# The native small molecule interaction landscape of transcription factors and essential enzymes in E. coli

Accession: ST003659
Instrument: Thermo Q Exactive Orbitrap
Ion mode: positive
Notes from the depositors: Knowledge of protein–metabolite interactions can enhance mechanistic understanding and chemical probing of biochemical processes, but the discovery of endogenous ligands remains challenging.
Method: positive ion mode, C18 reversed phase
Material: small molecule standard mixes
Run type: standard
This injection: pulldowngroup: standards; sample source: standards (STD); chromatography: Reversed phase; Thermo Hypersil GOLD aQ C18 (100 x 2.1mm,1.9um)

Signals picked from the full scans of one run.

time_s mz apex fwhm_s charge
520 223.205 4.0e4 11 -
521 329.343 1.3e5 16 -
521 293.245 7.3e4 9 -
521 257.151 6.2e4 46 -
521 272.951 5.7e4 11 -
521 218.920 5.7e4 10 -
521 291.229 4.8e4 8 -
521 439.230 4.6e4 7 -
521 444.337 4.4e4 9 -
521 275.163 4.2e4 14 -
521 226.180 4.0e4 9 -
522 357.208 5.6e4 12 -
522 783.937 4.5e4 13 -
522 323.183 4.5e4 54 -
524 383.333 3.9e4 5 -
525 400.351 5.0e4 45 -
525 267.232 4.8e4 59 -
525 946.050 4.5e4 14 -
525 299.062 4.4e4 42 -
525 221.154 4.3e4 33 -
525 174.032 3.8e4 21 -
526 515.413 1.0e5 8 -
526 523.471 5.4e4 4 -
526 563.464 4.8e4 6 -
526 406.329 4.2e4 10 -
526 191.179 4.2e4 8 -
526 489.313 3.8e4 24 -
526 365.168 3.4e4 7 -
527 380.304 4.1e4 33 -
527 283.225 4.0e4 38 -
528 585.533 9.4e4 18 1
528 763.378 4.3e4 19 -
529 459.303 5.5e4 52 -
530 209.190 4.6e4 30 -
530 377.326 3.4e4 11 -
531 549.537 6.3e4 6 -
531 299.258 4.0e4 26 -
531 517.371 3.4e4 6 -
531 731.491 3.3e4 21 -
531 179.143 3.1e4 19 -
532 167.070 4.2e4 19 -
535 832.240 9.9e4 6 1
535 773.275 7.6e4 5 -
535 323.952 3.7e4 31 -
536 772.274 9.5e4 7 -
536 369.122 4.1e4 5 -
536 444.338 4.0e4 25 -
538 171.138 4.6e4 36 -
538 365.285 3.5e4 18 -
538 477.199 3.4e4 8 -
538 408.368 3.3e4 10 -
539 596.612 1.3e5 11 1
539 225.221 3.6e4 4 -
540 556.530 9.3e4 21 1
541 181.086 4.9e4 14 -
541 193.159 4.2e4 23 -
541 335.125 3.9e4 12 -
541 164.115 3.6e4 12 -
541 223.132 3.3e4 12 -
543 226.180 3.7e4 14 -
546 643.612 1.4e5 16 1
546 875.971 4.6e4 41 -
546 460.270 4.0e4 18 -
546 628.499 3.5e4 14 -
546 306.277 3.5e4 17 -
549 253.104 4.9e4 35 -
549 221.190 3.2e4 9 -
550 308.973 5.4e4 36 -
550 181.086 4.4e4 12 -
550 299.110 3.6e4 22 -
550 247.169 3.6e4 30 -
550 275.164 3.3e4 26 -
551 177.993 5.0e4 32 -
551 297.168 2.9e4 8 -
553 522.351 4.6e4 38 -
554 263.126 3.3e4 13 -
554 768.924 2.9e4 5 -
555 317.172 3.5e4 17 -
556 237.960 4.6e4 16 -
556 239.201 4.5e4 32 -
556 379.283 3.4e4 10 -
557 918.018 5.7e4 66 -
557 281.210 3.9e4 30 -
557 323.916 3.2e4 8 -
558 367.282 4.9e4 31 -
559 355.070 4.2e4 20 -
560 430.914 2.0e5 4 -
560 362.926 1.6e5 9 -
560 158.964 1.6e5 9 -
560 167.070 5.2e4 24 -
560 291.157 4.9e4 36 -
560 369.122 4.7e4 20 -
560 218.920 4.7e4 6 -
560 406.329 3.7e4 19 -
560 365.194 3.5e4 27 -
561 660.488 1.7e5 10 1
561 327.336 7.0e4 11 -
562 650.656 1.3e5 9 -
562 565.919 7.2e4 7 -
562 571.573 6.8e4 6 -
562 579.545 6.8e4 8 -
562 286.931 5.1e4 10 -
562 439.382 4.4e4 15 -
562 272.951 4.4e4 10 -
562 224.986 4.2e4 23 -
563 633.603 8.4e4 8 -
563 664.671 6.1e4 6 -
563 565.205 5.9e4 6 -
563 181.085 5.0e4 13 -
563 259.115 4.5e4 10 -
563 312.097 3.9e4 18 -
564 666.687 1.7e5 11 1
564 381.316 8.2e4 8 -
564 642.603 5.9e4 15 -
564 628.499 5.8e4 21 -
564 601.526 5.6e4 6 -
564 299.305 5.3e4 9 -
564 513.418 4.4e4 5 -
564 191.107 4.1e4 23 -
564 223.132 4.0e4 17 -
564 281.099 3.6e4 10 -
565 906.259 8.1e4 6 1
565 781.942 4.6e4 34 -
565 276.946 4.5e4 11 -
565 285.278 4.4e4 16 -
565 207.174 3.9e4 23 -
565 960.065 3.8e4 10 -
566 452.365 8.3e4 7 -
567 607.565 1.2e5 19 1
567 351.178 4.4e4 41 -
568 444.337 4.2e4 27 -
568 573.533 4.0e4 7 -
568 223.205 3.9e4 12 -
568 267.231 3.7e4 19 -
568 317.172 3.7e4 10 -
569 299.110 6.0e4 25 -
570 907.954 4.3e4 25 -
570 394.256 3.7e4 16 -
571 385.184 5.0e4 31 -
571 893.939 4.4e4 27 -
571 226.180 3.8e4 13 -
572 614.568 5.9e4 14 -
572 619.230 3.3e4 6 -
573 586.541 6.9e4 8 -
573 584.600 4.0e4 10 -
573 365.267 3.3e4 10 -
575 459.303 3.7e4 12 -
577 242.207 3.9e4 9 -
577 469.329 3.4e4 18 -
578 613.565 1.0e5 18 -
580 617.512 9.4e4 11 -
580 577.519 5.6e4 7 -
581 181.085 4.7e4 10 -
581 376.342 3.5e4 13 -
582 577.568 7.9e4 9 -
583 303.193 3.0e4 9 -
586 643.527 3.5e4 6 -
586 327.142 3.5e4 14 -
590 246.050 3.0e4 10 -
593 439.382 2.8e4 5 -
